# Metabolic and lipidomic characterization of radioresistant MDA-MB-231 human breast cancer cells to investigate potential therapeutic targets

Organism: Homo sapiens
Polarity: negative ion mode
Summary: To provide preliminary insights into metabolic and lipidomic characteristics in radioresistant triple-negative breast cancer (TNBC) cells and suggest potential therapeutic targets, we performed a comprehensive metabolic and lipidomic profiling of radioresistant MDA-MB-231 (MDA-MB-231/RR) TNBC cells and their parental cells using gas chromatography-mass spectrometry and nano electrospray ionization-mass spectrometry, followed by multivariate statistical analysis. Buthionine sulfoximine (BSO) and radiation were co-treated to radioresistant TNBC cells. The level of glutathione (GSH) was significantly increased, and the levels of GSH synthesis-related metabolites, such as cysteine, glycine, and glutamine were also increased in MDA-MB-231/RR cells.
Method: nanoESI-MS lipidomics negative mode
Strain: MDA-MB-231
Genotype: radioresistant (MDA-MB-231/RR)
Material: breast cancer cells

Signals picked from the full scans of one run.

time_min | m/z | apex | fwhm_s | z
1.20 | 566.1 | 8.6e3 | 9 | -
1.20 | 608.6 | 7.1e3 | 6 | -
1.20 | 562.2 | 9.4e3 | 5 | -
1.21 | 586.8 | 1.1e4 | 15 | -
1.21 | 564.1 | 1.3e4 | 12 | -
1.21 | 786.3 | 1.3e4 | 4 | -
1.21 | 760.2 | 8.1e3 | 4 | -
1.21 | 594.3 | 9.1e3 | 1 | -
1.21 | 747.7 | 7.6e3 | 6 | -
1.22 | 536.0 | 7.5e3 | 7 | -
1.22 | 562.8 | 1.6e4 | 1 | -
1.22 | 885.6 | 9.8e3 | 5 | -
1.22 | 537.1 | 1.5e4 | 9 | -
1.22 | 596.2 | 7.6e3 | 12 | -
1.23 | 563.0 | 2.1e4 | 5 | -
1.23 | 586.6 | 1.1e4 | 9 | -
1.23 | 583.2 | 8.0e3 | 22 | -
1.23 | 788.5 | 1.2e4 | 5 | -
1.23 | 610.1 | 7.6e3 | 12 | -
1.24 | 885.6 | 9.6e3 | 1 | -
1.24 | 559.1 | 7.4e3 | 1 | -
1.25 | 535.2 | 1.0e4 | 4 | -
1.25 | 787.2 | 9.7e3 | 25 | -
1.25 | 760.1 | 8.4e3 | 4 | -
1.25 | 559.1 | 7.9e3 | 8 | -
1.25 | 608.9 | 7.2e3 | 7 | -
1.26 | 563.3 | 1.9e4 | 1 | -
1.26 | 563.8 | 1.0e4 | 3 | -
1.26 | 536.2 | 7.4e3 | 6 | -
1.26 | 616.0 | 7.1e3 | 2 | -
1.27 | 585.1 | 1.8e4 | 8 | -
1.27 | 537.3 | 1.3e4 | 1 | -
1.27 | 785.3 | 7.6e3 | 1 | -
1.27 | 787.5 | 8.1e3 | 3 | -
1.28 | 611.1 | 7.5e3 | 8 | -
1.28 | 566.1 | 9.2e3 | 9 | -
1.28 | 561.6 | 8.8e3 | 24 | -
1.28 | 760.4 | 8.1e3 | 5 | -
1.29 | 786.3 | 1.3e4 | 5 | 1
1.29 | 786.3 | 1.3e4 | 17 | 1
1.29 | 558.8 | 7.1e3 | 2 | -
1.29 | 562.5 | 1.2e4 | 2 | -
1.29 | 585.9 | 9.1e3 | 8 | -
1.29 | 609.3 | 7.1e3 | 9 | -
1.30 | 562.1 | 9.0e3 | 13 | -
1.30 | 564.7 | 1.1e4 | 1 | -
1.30 | 563.0 | 2.1e4 | 8 | -
1.30 | 561.9 | 8.1e3 | 8 | -
1.30 | 611.2 | 7.1e3 | 3 | -
1.31 | 586.1 | 8.7e3 | 3 | -
1.31 | 808.1 | 7.5e3 | 14 | -
1.31 | 584.3 | 1.0e4 | 1 | -
1.31 | 785.7 | 1.1e4 | 3 | -
1.31 | 760.2 | 9.1e3 | 9 | -
1.32 | 585.6 | 1.1e4 | 2 | -
1.32 | 587.2 | 1.0e4 | 9 | -
1.32 | 785.3 | 7.8e3 | 6 | -
1.32 | 537.0 | 1.5e4 | 6 | -
1.32 | 788.1 | 1.1e4 | 3 | -
1.33 | 788.3 | 1.1e4 | 8 | -
1.33 | 759.8 | 7.1e3 | 10 | -
1.33 | 535.3 | 9.4e3 | 1 | -
1.34 | 564.6 | 9.8e3 | 1 | -
1.34 | 786.8 | 1.2e4 | 7 | -
1.34 | 535.1 | 1.1e4 | 7 | -
1.34 | 536.6 | 1.0e4 | 1 | -
1.34 | 747.6 | 7.7e3 | 3 | -
1.34 | 885.7 | 7.6e3 | 1 | -
1.35 | 586.8 | 9.6e3 | 4 | -
1.35 | 785.5 | 8.6e3 | 1 | -
1.35 | 566.2 | 8.3e3 | 6 | -
1.35 | 584.6 | 1.7e4 | 8 | -
1.35 | 594.2 | 1.3e4 | 9 | 1
1.35 | 562.3 | 7.9e3 | 1 | -
1.35 | 582.9 | 7.4e3 | 7 | -
1.36 | 785.8 | 1.1e4 | 1 | -
1.36 | 885.6 | 1.0e4 | 3 | -
1.36 | 559.0 | 9.3e3 | 9 | 1
1.36 | 585.8 | 8.2e3 | 3 | -
1.36 | 760.5 | 7.9e3 | 3 | 1
1.37 | 786.0 | 1.5e4 | 4 | -
1.37 | 564.2 | 1.3e4 | 7 | -
1.37 | 560.8 | 7.2e3 | 1 | -
1.37 | 565.1 | 1.5e4 | 9 | -
1.37 | 785.4 | 8.0e3 | 3 | -
1.37 | 610.6 | 7.5e3 | 23 | -
1.37 | 539.3 | 7.3e3 | 10 | -
1.37 | 561.1 | 8.1e3 | 6 | -
1.37 | 807.8 | 8.5e3 | 19 | -
1.38 | 786.7 | 1.0e4 | 5 | -
1.38 | 747.6 | 8.0e3 | 7 | -
1.38 | 610.7 | 7.7e3 | 4 | -
1.38 | 586.8 | 9.7e3 | 3 | -
1.38 | 559.1 | 8.7e3 | 8 | -
1.38 | 612.2 | 7.0e3 | 20 | -
1.39 | 585.8 | 8.8e3 | 8 | -
1.39 | 587.3 | 7.6e3 | 1 | -
1.39 | 582.7 | 7.4e3 | 5 | -
1.39 | 563.8 | 1.1e4 | 1 | -
1.39 | 594.2 | 1.0e4 | 7 | -
1.39 | 539.1 | 7.3e3 | 6 | -
1.39 | 786.3 | 1.3e4 | 3 | -
1.40 | 584.8 | 1.6e4 | 2 | -
1.40 | 616.0 | 7.1e3 | 11 | 1
1.40 | 535.1 | 1.1e4 | 5 | -
1.40 | 747.6 | 7.9e3 | 6 | -
1.41 | 587.0 | 1.0e4 | 11 | -
1.41 | 536.1 | 8.1e3 | 17 | -
1.41 | 808.1 | 7.6e3 | 10 | -
1.41 | 562.6 | 1.6e4 | 2 | -
1.41 | 564.2 | 1.4e4 | 14 | -
1.41 | 785.9 | 1.2e4 | 1 | -
1.41 | 536.8 | 1.4e4 | 4 | -
1.42 | 566.1 | 9.1e3 | 6 | -
1.42 | 586.4 | 8.8e3 | 4 | -
1.42 | 587.4 | 8.1e3 | 1 | -
1.42 | 583.3 | 7.2e3 | 10 | -
1.42 | 535.1 | 1.1e4 | 6 | -
1.42 | 608.5 | 8.1e3 | 17 | -
1.42 | 583.9 | 1.0e4 | 2 | -
1.42 | 610.5 | 7.2e3 | 23 | -
1.43 | 608.4 | 7.1e3 | 9 | -
1.43 | 788.6 | 1.1e4 | 6 | -
1.43 | 594.4 | 7.5e3 | 1 | 1
1.43 | 785.9 | 1.4e4 | 5 | 1
1.43 | 787.8 | 9.5e3 | 6 | -
1.44 | 760.2 | 9.0e3 | 13 | -
1.44 | 564.0 | 1.4e4 | 12 | -
1.44 | 559.2 | 8.4e3 | 11 | -
1.44 | 616.1 | 7.1e3 | 9 | 1
1.44 | 788.4 | 1.2e4 | 10 | -
1.44 | 562.1 | 9.6e3 | 7 | -
1.44 | 610.3 | 7.3e3 | 6 | -
1.44 | 536.1 | 7.2e3 | 6 | -
1.45 | 584.6 | 1.5e4 | 4 | -
1.45 | 563.3 | 2.1e4 | 2 | -
1.45 | 885.6 | 1.0e4 | 6 | -
1.45 | 760.5 | 7.3e3 | 4 | 1
1.45 | 537.1 | 1.6e4 | 16 | -
1.45 | 565.1 | 1.5e4 | 8 | -
1.45 | 539.0 | 7.4e3 | 11 | -
1.46 | 583.9 | 8.1e3 | 2 | -
1.46 | 561.1 | 7.9e3 | 17 | -
1.46 | 786.5 | 9.9e3 | 2 | -
1.46 | 562.3 | 9.1e3 | 2 | -
1.47 | 788.5 | 1.4e4 | 3 | -
1.47 | 582.9 | 7.4e3 | 2 | -
1.47 | 586.1 | 9.8e3 | 4 | -
1.47 | 566.1 | 8.8e3 | 8 | -
1.47 | 611.0 | 7.4e3 | 6 | -
1.48 | 584.9 | 1.8e4 | 13 | -
1.48 | 747.6 | 8.7e3 | 4 | -
1.48 | 759.9 | 7.6e3 | 5 | -
1.48 | 807.7 | 7.6e3 | 7 | -
1.49 | 562.0 | 9.9e3 | 9 | -
1.49 | 534.7 | 7.7e3 | 1 | -
1.49 | 610.0 | 7.4e3 | 2 | -
1.49 | 563.1 | 2.1e4 | 14 | -
1.49 | 582.9 | 8.1e3 | 11 | -
1.49 | 566.6 | 7.3e3 | 3 | -
1.50 | 558.9 | 8.0e3 | 11 | -
1.50 | 582.6 | 7.1e3 | 1 | -
1.50 | 537.3 | 1.3e4 | 2 | -
1.50 | 594.2 | 1.0e4 | 4 | -
1.50 | 788.0 | 1.1e4 | 5 | -
1.50 | 587.1 | 1.1e4 | 6 | -
1.50 | 561.4 | 8.1e3 | 8 | -
1.51 | 788.0 | 1.1e4 | 12 | -
1.52 | 788.7 | 1.1e4 | 1 | -
1.52 | 885.6 | 1.1e4 | 4 | 1
1.52 | 610.9 | 7.3e3 | 18 | -
1.52 | 785.4 | 8.3e3 | 4 | -
1.52 | 609.0 | 8.0e3 | 15 | -
1.52 | 587.5 | 8.3e3 | 3 | 1
1.53 | 885.6 | 9.3e3 | 4 | -
1.53 | 610.4 | 7.0e3 | 7 | -
1.53 | 586.2 | 9.0e3 | 16 | -
1.54 | 534.9 | 9.6e3 | 2 | -
1.54 | 586.4 | 7.9e3 | 1 | -
1.54 | 535.8 | 7.4e3 | 6 | -
1.55 | 585.0 | 1.8e4 | 8 | -
1.55 | 583.0 | 7.1e3 | 6 | -
1.55 | 609.0 | 8.1e3 | 13 | -
1.55 | 536.1 | 7.9e3 | 16 | -
1.55 | 535.2 | 1.0e4 | 8 | -
1.55 | 788.6 | 1.3e4 | 4 | -
1.56 | 786.5 | 1.3e4 | 7 | -
1.56 | 786.2 | 1.4e4 | 6 | -
1.56 | 585.8 | 1.1e4 | 13 | -
1.56 | 594.2 | 1.1e4 | 6 | -
1.57 | 565.4 | 1.3e4 | 1 | -
1.57 | 566.1 | 1.0e4 | 6 | 1
1.58 | 565.0 | 1.6e4 | 13 | -
1.58 | 562.1 | 9.8e3 | 7 | -
1.58 | 785.4 | 7.7e3 | 2 | -
1.58 | 564.4 | 1.2e4 | 4 | 1
1.58 | 788.4 | 1.1e4 | 3 | -
1.58 | 747.6 | 7.6e3 | 5 | -
1.58 | 786.0 | 1.4e4 | 16 | -
1.58 | 583.1 | 8.6e3 | 8 | -
1.58 | 537.2 | 1.3e4 | 1 | -
1.59 | 760.1 | 7.8e3 | 9 | -
1.59 | 584.0 | 8.4e3 | 6 | -
1.59 | 760.4 | 8.4e3 | 5 | -
1.59 | 539.1 | 7.4e3 | 11 | -
1.59 | 594.2 | 1.0e4 | 3 | -
1.59 | 747.6 | 8.1e3 | 2 | -
1.60 | 563.1 | 2.0e4 | 6 | -
1.60 | 807.8 | 7.6e3 | 10 | -
1.60 | 562.5 | 1.2e4 | 2 | -
1.60 | 566.1 | 9.4e3 | 10 | -
1.61 | 885.6 | 1.0e4 | 7 | 1
1.61 | 534.9 | 1.0e4 | 10 | -
1.61 | 584.6 | 1.5e4 | 5 | -
1.61 | 537.2 | 1.4e4 | 3 | -
1.61 | 788.1 | 1.0e4 | 3 | -
1.61 | 586.2 | 8.7e3 | 7 | -
1.62 | 586.7 | 9.6e3 | 12 | 1
1.62 | 534.6 | 7.2e3 | 1 | -
1.63 | 747.6 | 9.0e3 | 6 | -
1.63 | 562.2 | 8.1e3 | 6 | -
1.63 | 594.2 | 1.2e4 | 3 | -
1.63 | 582.5 | 7.7e3 | 16 | -
1.63 | 785.9 | 1.4e4 | 7 | -
1.63 | 610.8 | 7.3e3 | 12 | -
1.64 | 787.5 | 7.4e3 | 6 | -
1.64 | 585.1 | 1.7e4 | 6 | -
1.65 | 564.1 | 1.5e4 | 14 | -
1.65 | 587.1 | 1.1e4 | 6 | -
1.65 | 584.0 | 8.4e3 | 6 | -
1.65 | 787.6 | 8.2e3 | 4 | -
1.65 | 537.0 | 1.5e4 | 15 | -
1.65 | 760.4 | 8.6e3 | 2 | -
1.65 | 787.3 | 9.5e3 | 11 | -
1.67 | 788.5 | 1.3e4 | 5 | -
1.67 | 565.3 | 1.2e4 | 1 | -
1.67 | 565.0 | 1.5e4 | 12 | -
1.67 | 787.9 | 1.1e4 | 7 | -
1.67 | 747.6 | 8.8e3 | 7 | 1
1.67 | 561.8 | 7.5e3 | 9 | -
1.67 | 585.8 | 7.2e3 | 1 | -
1.67 | 584.2 | 1.3e4 | 3 | -
1.67 | 760.0 | 9.0e3 | 12 | -
1.68 | 536.7 | 9.7e3 | 1 | -
1.68 | 610.2 | 7.4e3 | 10 | -
1.68 | 561.0 | 8.5e3 | 4 | -
1.68 | 594.4 | 9.0e3 | 2 | -
1.68 | 562.6 | 1.5e4 | 3 | -
1.68 | 610.7 | 7.0e3 | 9 | -
1.69 | 586.4 | 9.6e3 | 17 | -
1.69 | 564.4 | 1.1e4 | 1 | -
1.69 | 584.7 | 1.6e4 | 1 | -
1.69 | 535.2 | 1.2e4 | 8 | -
1.69 | 585.8 | 1.0e4 | 5 | -
1.69 | 565.9 | 9.0e3 | 4 | -
1.70 | 609.0 | 8.0e3 | 8 | -
1.70 | 594.1 | 1.0e4 | 5 | 1
1.70 | 787.1 | 8.3e3 | 1 | -
1.70 | 609.2 | 7.1e3 | 6 | -
1.70 | 564.1 | 1.3e4 | 9 | -
1.70 | 566.1 | 9.1e3 | 9 | -
1.71 | 786.0 | 1.4e4 | 13 | -
1.71 | 788.1 | 1.3e4 | 5 | -
1.71 | 584.6 | 1.7e4 | 2 | -
1.71 | 562.3 | 8.4e3 | 2 | -
1.72 | 760.3 | 8.6e3 | 3 | 1
1.72 | 584.1 | 7.5e3 | 1 | -
1.72 | 585.0 | 1.8e4 | 6 | -
1.72 | 562.8 | 1.6e4 | 1 | -
1.73 | 584.1 | 9.5e3 | 1 | -
1.73 | 787.1 | 9.2e3 | 7 | -
1.73 | 786.5 | 1.3e4 | 8 | -
1.73 | 562.4 | 9.5e3 | 4 | -
1.74 | 565.3 | 1.3e4 | 2 | -
1.74 | 584.0 | 8.2e3 | 3 | -
1.74 | 559.0 | 7.9e3 | 8 | -
1.74 | 586.4 | 9.9e3 | 17 | -
1.74 | 583.0 | 8.0e3 | 17 | -
1.75 | 584.9 | 1.6e4 | 5 | -
1.75 | 596.1 | 7.1e3 | 14 | -
1.75 | 786.9 | 8.9e3 | 5 | -
1.75 | 561.7 | 8.2e3 | 8 | -
1.75 | 608.5 | 7.6e3 | 13 | -
1.75 | 886.6 | 7.6e3 | 6 | -
1.76 | 608.3 | 7.4e3 | 6 | -
1.76 | 537.3 | 1.4e4 | 1 | -
1.76 | 785.4 | 1.0e4 | 1 | -
1.76 | 564.0 | 1.4e4 | 11 | -
1.76 | 610.1 | 7.8e3 | 7 | -
1.76 | 760.2 | 8.7e3 | 7 | -
1.77 | 608.4 | 8.3e3 | 14 | -
1.77 | 535.8 | 7.1e3 | 4 | -
1.77 | 539.1 | 7.1e3 | 9 | -
1.77 | 788.3 | 1.5e4 | 11 | 1
1.77 | 584.4 | 1.2e4 | 5 | -
1.77 | 535.3 | 8.4e3 | 1 | -
1.77 | 885.6 | 1.1e4 | 11 | -
1.77 | 536.5 | 9.7e3 | 3 | -
1.77 | 785.5 | 9.0e3 | 2 | -
1.77 | 584.2 | 8.7e3 | 1 | -
1.77 | 559.0 | 8.2e3 | 10 | -
1.78 | 788.6 | 1.4e4 | 2 | 1
1.78 | 786.4 | 1.5e4 | 4 | -
1.78 | 718.6 | 8.7e3 | 7 | -
1.78 | 786.1 | 1.4e4 | 2 | -
1.78 | 566.2 | 8.6e3 | 6 | -
1.78 | 807.7 | 8.6e3 | 8 | 1
1.78 | 885.6 | 1.1e4 | 5 | -
1.78 | 787.8 | 1.1e4 | 5 | -
1.79 | 585.2 | 1.5e4 | 2 | -
1.79 | 535.1 | 1.2e4 | 7 | -
1.79 | 594.2 | 1.2e4 | 8 | -
1.79 | 565.0 | 1.4e4 | 8 | -
1.79 | 564.6 | 1.2e4 | 6 | -
1.79 | 563.1 | 2.0e4 | 11 | -
1.80 | 536.2 | 7.9e3 | 10 | -
1.80 | 558.9 | 7.5e3 | 6 | -
1.80 | 536.1 | 7.7e3 | 8 | -
1.80 | 583.7 | 7.1e3 | 5 | -
1.81 | 785.9 | 1.3e4 | 7 | -
1.81 | 785.3 | 7.9e3 | 3 | -
1.81 | 564.1 | 1.4e4 | 12 | -
1.81 | 559.0 | 8.4e3 | 7 | -
1.81 | 611.2 | 7.3e3 | 6 | -
1.82 | 760.3 | 8.9e3 | 12 | -
1.82 | 586.6 | 1.0e4 | 4 | -
1.82 | 747.6 | 9.0e3 | 9 | -
1.82 | 586.1 | 9.5e3 | 17 | -
1.83 | 608.5 | 7.3e3 | 6 | -
1.83 | 584.5 | 1.3e4 | 1 | -
1.83 | 587.2 | 1.0e4 | 3 | 1
1.83 | 562.1 | 9.3e3 | 5 | -
1.83 | 787.3 | 8.7e3 | 8 | -
1.83 | 759.9 | 7.7e3 | 3 | -
1.83 | 610.9 | 7.2e3 | 3 | -
1.83 | 807.7 | 7.0e3 | 6 | -
1.84 | 536.7 | 1.2e4 | 1 | -
1.84 | 885.6 | 9.7e3 | 2 | -
1.84 | 787.9 | 8.4e3 | 2 | -
1.84 | 563.0 | 2.1e4 | 7 | -
1.84 | 537.1 | 1.6e4 | 13 | -
1.84 | 786.3 | 1.3e4 | 2 | -
1.85 | 562.4 | 8.8e3 | 2 | -
1.85 | 535.1 | 1.1e4 | 7 | -
1.86 | 584.9 | 1.7e4 | 6 | -
1.86 | 564.3 | 1.4e4 | 5 | -
1.86 | 560.9 | 7.7e3 | 3 | -
1.86 | 565.2 | 1.3e4 | 2 | -
1.86 | 586.9 | 1.1e4 | 9 | -
1.86 | 785.5 | 9.4e3 | 2 | -
1.86 | 562.1 | 8.1e3 | 7 | -
1.86 | 747.6 | 8.9e3 | 5 | 1
1.86 | 535.3 | 9.3e3 | 2 | -
1.87 | 583.0 | 8.0e3 | 7 | -
1.87 | 760.6 | 7.3e3 | 5 | -
1.88 | 885.6 | 9.2e3 | 3 | -
1.88 | 584.3 | 1.3e4 | 2 | -
1.88 | 559.2 | 7.6e3 | 2 | -
1.88 | 594.2 | 1.1e4 | 7 | -
1.89 | 563.2 | 1.8e4 | 1 | -
1.89 | 609.1 | 7.7e3 | 10 | -
1.89 | 565.0 | 1.5e4 | 6 | -
1.89 | 586.4 | 8.7e3 | 2 | -
1.90 | 558.8 | 7.8e3 | 3 | -
1.90 | 566.4 | 7.5e3 | 5 | -
1.90 | 539.1 | 7.1e3 | 6 | -
1.91 | 562.3 | 9.3e3 | 2 | -
1.91 | 587.1 | 8.5e3 | 1 | -
1.91 | 885.6 | 9.8e3 | 6 | -
1.91 | 584.2 | 1.1e4 | 5 | -
1.92 | 563.7 | 1.5e4 | 2 | -
1.92 | 535.0 | 1.2e4 | 3 | -
1.92 | 562.5 | 9.1e3 | 2 | -
1.93 | 566.3 | 8.1e3 | 2 | -
1.93 | 788.4 | 1.2e4 | 7 | 1
1.93 | 561.5 | 7.7e3 | 8 | -
1.93 | 785.5 | 9.8e3 | 2 | -
1.94 | 808.1 | 7.2e3 | 11 | -
1.95 | 536.6 | 1.1e4 | 4 | -
1.96 | 563.2 | 2.1e4 | 2 | -
